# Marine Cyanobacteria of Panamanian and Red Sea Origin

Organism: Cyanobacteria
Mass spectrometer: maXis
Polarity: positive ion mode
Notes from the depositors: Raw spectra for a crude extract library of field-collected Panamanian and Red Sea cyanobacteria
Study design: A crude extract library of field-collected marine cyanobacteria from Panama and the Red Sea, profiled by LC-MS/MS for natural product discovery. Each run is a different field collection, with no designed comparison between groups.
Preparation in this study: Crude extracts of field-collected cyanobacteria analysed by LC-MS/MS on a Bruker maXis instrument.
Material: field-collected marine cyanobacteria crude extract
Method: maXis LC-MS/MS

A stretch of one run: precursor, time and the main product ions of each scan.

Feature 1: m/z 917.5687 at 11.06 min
151.078 12
257.113 12
465.227 14
521.256 16
522.251 11
537.391 17
551.263 21
565.243 20
566.245 16
579.263 38
580.269 53
595.269 15
639.285 42
640.257 12
640.294 20
641.289 14
642.271 11
659.282 19
790.991 11
800.548 11
858.558 20
917.578 100

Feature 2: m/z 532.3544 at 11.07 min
133.085 8
153.083 5
159.051 6
199.120 11
203.155 4
209.114 5
210.120 5
235.136 5
243.153 5
325.274 5
395.228 4
413.336 5
421.230 6
505.232 4
507.279 8
521.372 9
521.867 12
522.372 9
529.885 8
530.384 4
530.455 4
532.359 100

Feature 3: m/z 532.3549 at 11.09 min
97.105 7
133.083 6
177.109 13
221.145 6
301.222 6
358.267 7
392.306 9
395.210 6
395.752 8
419.179 9
515.417 5
516.415 11
521.362 12
521.866 12
529.228 6
529.455 7
529.872 21
530.239 9
530.383 6
532.355 100

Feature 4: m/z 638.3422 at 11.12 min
253.160 14
280.153 12
391.252 12
433.197 10
459.210 12
462.236 14
476.244 10
489.273 10
514.230 12
517.254 13
559.271 25
560.271 11
564.279 10
610.362 10
611.352 16
612.344 13
620.294 10
621.343 10
635.253 15
636.262 14
636.477 14
638.349 100

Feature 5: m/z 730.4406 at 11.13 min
99.016 18
105.070 26
119.086 18
133.097 19
169.171 100
184.075 40
235.215 24
282.150 22
300.156 18
306.170 20
307.173 21
346.166 28
360.233 22
364.229 19
441.357 38
473.322 25
560.326 22
610.397 22
670.425 39
672.495 19
674.369 23
730.447 100

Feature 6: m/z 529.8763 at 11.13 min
119.089 13
144.080 13
177.112 17
196.126 13
254.145 13
276.159 13
309.037 14
314.212 10
384.740 14
395.232 15
515.411 17
521.369 27
521.874 21
522.372 10
527.390 100
529.877 21

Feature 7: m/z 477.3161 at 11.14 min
99.024 2
105.073 1
119.082 4
131.092 2
133.104 2
153.052 18
154.058 3
169.166 2
203.155 4
311.294 5
312.295 2
319.145 2
361.784 2
365.192 8
365.231 3
366.191 2
473.350 2
475.329 2
475.362 2
477.320 100

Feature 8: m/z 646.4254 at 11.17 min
122.098 12
159.077 13
205.086 17
207.135 13
223.095 23
228.138 10
234.150 24
247.136 15
256.138 15
258.151 10
262.148 26
265.139 12
274.143 21
280.154 22
283.112 11
320.150 26
362.147 10
534.300 14
584.395 28
585.392 14
644.412 83
646.428 100

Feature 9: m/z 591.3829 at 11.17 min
283.267 5
367.143 5
461.244 5
479.253 18
480.266 5
526.291 5
558.516 5
588.425 5
589.275 10
589.317 6
589.388 9
589.427 6
591.384 100

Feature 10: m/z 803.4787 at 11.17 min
147.113 5
161.129 5
178.114 4
184.074 4
209.116 5
212.138 5
214.127 5
312.296 5
366.240 6
383.286 5
412.227 6
413.250 4
413.305 5
446.214 13
447.218 8
472.028 5
478.325 5
560.377 5
614.884 5
799.488 8
801.433 4
803.480 100

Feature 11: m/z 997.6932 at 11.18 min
463.296 4
477.315 9
478.321 6
479.325 4
481.278 6
537.395 7
538.383 8
539.402 5
558.371 7
994.749 6
995.511 5
995.622 7
995.752 6
995.812 8
997.702 100

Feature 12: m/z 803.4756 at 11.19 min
109.031 4
147.121 4
161.136 5
181.109 4
184.069 9
188.058 4
292.302 3
314.154 3
330.159 3
360.251 3
368.186 5
380.253 8
382.215 10
448.212 3
477.307 5
487.330 5
535.262 3
589.437 5
665.444 3
800.504 5
801.498 6
803.482 100

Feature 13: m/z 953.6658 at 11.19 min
146.121 4
477.317 5
478.296 3
478.332 4
559.219 5
566.269 3
603.403 4
620.391 3
644.408 5
949.720 4
950.757 6
951.622 5
953.676 100

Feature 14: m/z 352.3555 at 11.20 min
143.108 8
170.150 7
184.166 6
331.299 11
352.357 100

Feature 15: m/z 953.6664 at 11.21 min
120.091 3
131.079 3
177.116 2
184.076 2
259.096 3
346.178 3
360.238 3
477.305 2
539.396 4
591.382 2
671.726 3
948.732 2
949.722 4
950.701 3
951.609 3
951.723 3
953.672 100

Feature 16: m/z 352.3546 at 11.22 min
170.162 6
184.172 9
247.245 7
331.306 6
350.258 4
352.359 100

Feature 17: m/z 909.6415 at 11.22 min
263.135 4
349.246 4
477.306 7
478.319 5
523.286 3
560.382 7
906.689 5
907.583 11
909.647 100

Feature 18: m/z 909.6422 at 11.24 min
116.053 4
338.195 4
537.387 3
569.463 4
591.385 3
690.300 4
831.830 4
846.592 3
905.701 5
906.611 4
906.703 5
907.588 3
909.648 100

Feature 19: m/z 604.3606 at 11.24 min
133.085 9
226.144 8
231.112 9
317.183 10
323.155 7
346.240 6
434.262 9
447.226 12
448.212 10
461.237 8
462.234 6
474.236 14
475.257 7
517.268 10
565.428 6
576.365 14
584.467 10
585.467 11
602.279 8
602.410 6
602.464 9
604.364 100

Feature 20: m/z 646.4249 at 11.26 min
234.146 12
262.142 14
278.145 8
280.157 20
281.157 14
362.164 9
407.221 9
414.261 9
422.241 11
474.278 17
475.286 10
503.239 9
517.220 9
534.304 13
549.297 9
559.268 30
586.404 14
587.265 20
605.272 9
633.300 16
644.411 28
646.429 100

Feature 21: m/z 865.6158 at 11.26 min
115.052 4
146.118 3
171.060 3
184.072 4
203.153 3
239.178 3
369.137 4
395.203 3
477.318 5
478.331 3
507.361 3
668.325 3
861.668 8
863.505 3
863.560 11
864.026 3
865.621 100

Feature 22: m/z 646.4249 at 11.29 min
262.142 8
422.247 9
459.215 10
473.231 10
474.281 10
475.281 10
476.218 8
485.236 10
486.200 10
503.245 16
515.247 8
531.237 9
549.284 15
559.269 100
578.289 11
579.292 9
586.413 9
587.263 38
605.273 9
633.304 28
644.415 7
646.427 77

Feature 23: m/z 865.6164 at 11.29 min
149.064 4
161.134 5
311.293 2
411.339 4
477.321 6
478.319 2
560.380 2
569.329 3
591.263 2
702.547 4
722.890 3
753.577 3
807.457 2
860.958 2
861.676 5
862.667 4
863.571 5
863.662 4
865.620 100

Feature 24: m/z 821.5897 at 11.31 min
161.101 4
175.146 2
216.142 3
218.165 3
295.695 3
448.335 4
550.301 2
559.262 3
633.312 2
651.311 7
652.319 6
653.339 2
790.276 3
817.493 2
817.636 2
818.525 2
818.651 6
818.706 3
819.538 10
819.625 4
821.595 100

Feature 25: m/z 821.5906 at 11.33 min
104.109 2
161.133 2
184.072 8
186.126 2
265.269 2
344.235 2
559.255 4
560.281 2
561.279 2
633.308 2
640.470 2
651.317 7
652.315 2
653.307 2
816.727 3
817.585 4
818.424 2
818.509 3
818.642 2
819.428 2
819.539 10
821.595 100

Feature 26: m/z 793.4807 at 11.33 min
105.068 3
184.073 7
189.170 3
191.142 4
243.088 5
253.258 4
307.225 3
308.234 3
491.259 43
491.856 3
492.269 5
517.273 4
518.271 3
543.294 19
544.292 5
560.453 4
563.418 4
790.476 4
791.515 3
791.565 6
791.669 4
793.483 100

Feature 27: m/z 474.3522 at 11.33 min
105.069 8
122.992 6
125.062 4
147.117 5
153.054 15
171.065 33
172.068 4
250.103 4
252.119 4
254.139 4
305.122 4
362.226 5
365.200 7
417.297 5
471.323 4
472.333 6
472.411 5
474.354 100

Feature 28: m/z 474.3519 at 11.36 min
161.129 3
171.066 3
230.100 4
249.064 2
305.131 2
305.185 3
361.194 2
362.228 3
363.240 3
417.258 7
417.306 3
471.826 3
474.355 100

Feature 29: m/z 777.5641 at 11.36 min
173.096 2
184.071 11
311.208 4
311.263 3
391.285 4
392.302 4
393.291 4
413.264 13
414.281 3
473.311 2
477.411 3
550.486 7
551.472 2
564.391 3
757.534 3
773.522 2
773.618 3
774.604 4
775.437 3
775.516 16
775.628 3
777.570 100

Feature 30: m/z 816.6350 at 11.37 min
133.085 15
134.062 12
142.091 11
166.087 10
184.071 12
203.154 12
203.182 11
269.203 10
333.148 8
429.238 10
437.765 10
444.272 10
512.295 19
535.259 8
536.267 12
633.310 11
651.313 10
799.613 9
813.495 7
813.544 14
814.516 23
816.638 100

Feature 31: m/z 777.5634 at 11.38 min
106.076 2
184.071 4
262.185 2
279.157 2
301.138 2
311.261 5
372.250 2
385.180 2
385.226 2
391.277 4
393.300 6
413.267 11
550.500 2
550.721 2
586.248 2
614.493 2
773.383 3
773.623 3
774.234 2
775.519 6
775.626 2
777.571 100

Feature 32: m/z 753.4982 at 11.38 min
105.067 7
143.088 7
149.135 6
161.096 8
186.130 8
203.156 35
221.139 7
265.253 7
266.286 10
269.201 9
284.297 9
417.318 10
475.325 9
507.313 7
509.485 9
510.490 15
511.494 15
515.243 7
528.494 13
736.505 6
751.525 7
753.507 100

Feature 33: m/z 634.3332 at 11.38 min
279.963 5
435.259 5
475.258 12
478.237 5
488.216 6
502.224 6
503.245 41
504.247 13
505.221 6
544.339 5
546.355 5
562.349 6
563.357 8
577.468 9
588.335 7
590.350 14
606.346 14
607.346 6
631.439 6
631.492 5
632.418 6
634.335 100

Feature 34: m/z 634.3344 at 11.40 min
165.125 6
368.881 7
460.260 6
465.333 9
475.260 10
488.221 8
501.222 7
503.243 59
504.251 31
505.223 9
547.355 8
562.354 12
563.353 7
588.341 9
590.351 19
591.345 6
593.369 6
606.342 15
607.341 6
616.585 8
631.448 11
634.337 100

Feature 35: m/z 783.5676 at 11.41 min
184.071 4
279.158 3
301.141 13
391.282 71
392.285 25
393.297 18
394.299 5
413.266 100
414.269 34
415.277 6
779.576 5

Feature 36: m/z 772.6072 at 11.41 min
105.069 15
149.034 12
159.118 14
175.142 12
184.073 17
203.153 34
204.157 16
215.173 13
226.168 19
227.153 13
249.119 12
269.205 18
307.228 17
413.263 13
414.263 12
475.331 15
755.583 23
768.524 65
769.525 57
769.585 13
770.513 57
772.617 100

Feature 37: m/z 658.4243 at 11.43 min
113.099 6
219.143 9
236.171 6
246.149 22
247.142 8
256.135 12
265.139 8
269.148 10
274.141 15
292.155 29
293.154 10
345.324 6
426.262 7
439.185 6
486.282 12
538.385 8
546.295 14
580.292 7
598.411 14
599.420 11
656.518 10
658.428 100

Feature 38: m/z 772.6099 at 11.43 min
107.086 16
119.081 25
145.099 20
184.074 38
185.132 25
186.141 19
203.154 79
204.158 25
215.147 25
217.114 16
284.144 18
391.281 32
413.276 30
475.339 22
477.339 21
491.259 22
550.475 22
573.542 19
768.520 71
769.519 100
770.514 59
772.611 62

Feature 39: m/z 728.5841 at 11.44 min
119.084 17
169.168 41
177.110 15
184.074 28
280.196 17
314.155 13
331.766 17
368.200 15
378.290 16
388.249 20
413.279 17
473.322 16
605.283 23
606.285 21
684.249 15
685.443 18
686.437 17
711.572 19
712.569 21
725.563 19
726.667 14
728.588 100

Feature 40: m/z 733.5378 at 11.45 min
105.067 2
119.083 2
131.085 2
152.143 1
169.171 6
170.171 1
184.071 1
235.142 1
235.218 2
387.326 1
397.352 3
398.354 1
441.352 1
496.359 1
614.386 1
729.583 1
730.514 1
730.576 1
731.314 1
731.489 2
731.676 1
733.543 100

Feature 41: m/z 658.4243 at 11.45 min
145.083 5
219.139 8
228.136 10
246.149 11
247.135 5
256.132 10
274.142 9
275.149 7
292.156 19
310.163 4
426.258 10
486.283 10
538.392 4
546.303 4
547.307 4
598.406 15
599.414 5
600.408 4
656.507 4
656.603 4
656.753 6
658.427 100

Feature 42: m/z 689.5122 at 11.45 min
131.090 3
140.108 3
170.127 2
186.151 3
269.199 3
319.219 2
388.233 2
391.282 2
410.291 5
448.217 2
534.273 5
534.330 2
535.270 5
591.521 2
621.937 3
681.996 3
685.565 4
686.445 2
686.561 3
687.377 4
687.464 23
689.518 100

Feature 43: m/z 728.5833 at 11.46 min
133.082 29
145.099 15
169.170 20
184.074 18
221.141 19
279.150 14
294.154 17
298.193 18
309.197 24
391.280 39
392.288 20
441.359 18
531.240 29
532.232 14
559.229 18
580.229 17
605.270 52
606.272 29
711.556 26
712.571 16
726.918 14
728.591 100

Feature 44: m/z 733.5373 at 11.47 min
143.089 2
169.170 6
171.114 1
191.088 1
213.194 2
235.221 3
261.232 2
310.128 2
341.171 1
358.211 1
360.235 2
371.154 1
391.284 2
392.277 2
397.360 2
442.344 2
473.321 2
603.252 2
730.633 2
731.482 4
731.586 2
733.542 100

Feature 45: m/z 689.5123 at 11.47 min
186.150 4
392.274 3
410.289 3
411.298 2
503.322 2
573.137 2
668.541 2
685.566 3
686.435 2
687.469 14
689.517 100

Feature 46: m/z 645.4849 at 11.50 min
111.026 3
138.085 3
152.083 3
166.179 3
202.132 3
219.106 3
263.127 4
338.187 3
338.342 4
372.236 3
388.225 4
390.246 7
391.256 3
412.354 3
478.315 3
537.407 3
559.260 3
626.446 4
628.458 4
642.289 3
643.438 28
645.493 100

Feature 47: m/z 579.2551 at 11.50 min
147.117 12
197.132 14
236.158 8
263.219 8
328.208 8
341.178 9
374.914 8
387.272 8
420.230 10
488.217 17
489.324 8
492.236 9
503.245 34
503.309 9
504.199 8
504.245 18
505.240 9
535.276 17
536.270 23
551.254 18
577.379 10
579.261 100

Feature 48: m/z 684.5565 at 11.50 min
177.110 17
410.286 11
449.265 13
479.244 20
522.285 14
565.282 15
575.252 10
577.287 12
579.291 19
580.307 42
581.304 28
607.285 18
608.297 12
667.531 51
668.529 18
669.536 11
681.328 74
681.504 11
681.594 11
682.331 81
682.438 11
684.562 100

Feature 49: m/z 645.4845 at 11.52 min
157.095 4
163.056 3
266.144 3
281.137 2
288.175 3
338.338 3
358.222 2
372.233 5
373.239 3
378.260 3
388.241 3
389.243 3
390.244 4
391.239 5
391.270 3
477.315 3
626.465 2
642.455 5
642.533 2
642.588 3
643.438 16
645.489 100

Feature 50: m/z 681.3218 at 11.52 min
248.126 5
474.378 5
479.242 19
480.249 6
493.266 7
520.275 5
521.292 6
551.274 5
565.278 15
566.281 8
575.279 6
577.269 5
579.296 8
580.304 49
581.309 12
607.284 8
649.311 5
667.529 5
677.504 5
678.473 6
679.429 6
681.329 100

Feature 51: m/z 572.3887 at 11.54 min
105.068 3
119.085 3
121.065 3
146.105 3
174.128 6
175.112 5
202.123 21
203.127 4
220.133 9
230.121 4
248.128 20
249.130 5
266.138 7
288.123 6
348.141 6
400.245 13
460.267 15
477.365 3
512.371 5
569.430 7
570.433 5
572.393 100

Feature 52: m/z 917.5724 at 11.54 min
503.242 12
521.251 7
522.263 4
552.272 13
553.276 8
565.240 16
566.246 8
579.259 42
580.261 26
580.344 5
581.271 10
607.246 11
637.290 5
638.272 5
639.279 49
640.281 19
641.285 5
642.282 6
799.554 5
844.546 5
915.610 8
917.576 100

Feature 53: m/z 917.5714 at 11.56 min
480.250 6
503.247 14
521.246 9
538.247 6
552.275 21
553.281 9
565.243 40
566.246 11
579.261 63
580.263 42
581.265 13
607.263 11
608.264 6
613.259 5
639.281 74
640.286 41
641.287 7
644.251 6
799.550 9
858.566 7
915.611 8
917.578 100

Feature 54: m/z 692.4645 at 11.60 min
151.063 10
211.093 10
288.180 11
325.098 16
339.282 11
359.224 13
360.224 13
372.234 37
390.243 100
391.249 26
520.331 10
535.278 17
580.335 14
676.472 9
688.452 10
688.919 10
689.374 27
689.515 10
689.580 13
690.363 10
690.527 12
690.596 10

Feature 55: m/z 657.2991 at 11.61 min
119.086 3
207.079 2
223.144 3
269.148 5
274.140 4
292.152 3
311.253 3
331.202 3
333.140 3
334.126 3
335.195 5
357.252 3
381.277 3
401.215 3
417.283 4
539.241 4
547.343 4
585.281 4
599.440 7
637.429 3
654.503 5
657.305 100

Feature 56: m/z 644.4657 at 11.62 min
93.068 7
105.067 8
134.098 7
135.115 9
157.104 8
175.115 8
197.139 8
235.131 10
259.150 7
288.185 7
358.218 12
372.236 40
373.240 18
374.254 6
390.247 100
391.248 34
392.255 12
393.235 6
475.264 7
570.431 7
626.466 10
642.577 10

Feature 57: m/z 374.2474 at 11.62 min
105.070 13
117.070 9
129.068 7
138.038 9
143.084 11
145.097 11
149.133 6
159.118 6
180.084 5
341.226 9
343.233 6
357.230 5
374.251 100

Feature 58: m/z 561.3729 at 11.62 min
95.083 10
113.059 7
146.119 8
165.163 6
170.164 8
203.158 6
209.116 7
221.242 6
232.087 6
237.112 17
515.245 12
546.520 13
557.432 13
557.617 8
558.442 69
558.612 7
559.282 6
559.380 18
559.444 30
559.527 8
559.608 7
561.377 100

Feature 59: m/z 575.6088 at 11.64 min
95.083 17
97.103 19
109.100 17
123.116 23
125.131 14
127.147 14
128.151 13
137.131 16
151.148 28
155.180 19
193.193 18
195.207 13
211.244 17
225.255 17
235.239 13
291.301 13
361.377 30
467.262 14
550.309 13
557.602 100
558.605 27
575.616 30

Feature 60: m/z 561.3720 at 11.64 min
109.103 7
111.116 8
139.147 7
151.148 13
163.155 10
226.085 9
237.108 18
262.252 23
280.261 7
320.343 9
504.220 13
512.470 9
524.430 9
531.242 10
557.431 20
557.602 10
558.443 100
558.607 17
559.389 21
559.445 64
559.615 13
561.378 92

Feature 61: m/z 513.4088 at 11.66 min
143.014 1
185.953 2
203.100 2
295.155 2
413.268 1
461.263 2
465.668 2
473.320 1
510.351 1
511.249 1
511.363 13
513.413 100

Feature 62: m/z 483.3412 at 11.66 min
175.140 6
203.161 6
204.150 6
251.123 4
315.111 6
373.228 4
390.240 6
423.326 24
424.321 12
425.315 4
441.222 6
447.070 6
449.055 6
480.323 5
481.270 7
481.353 6
483.345 100

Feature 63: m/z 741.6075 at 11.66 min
116.070 8
180.085 7
184.073 11
207.002 7
219.092 10
236.152 10
380.316 24
381.318 9
439.394 7
465.351 8
536.274 8
564.495 16
565.503 8
663.488 8
685.486 7
737.517 7
738.631 8
739.319 7
739.376 7
739.479 8
739.605 7
741.614 100
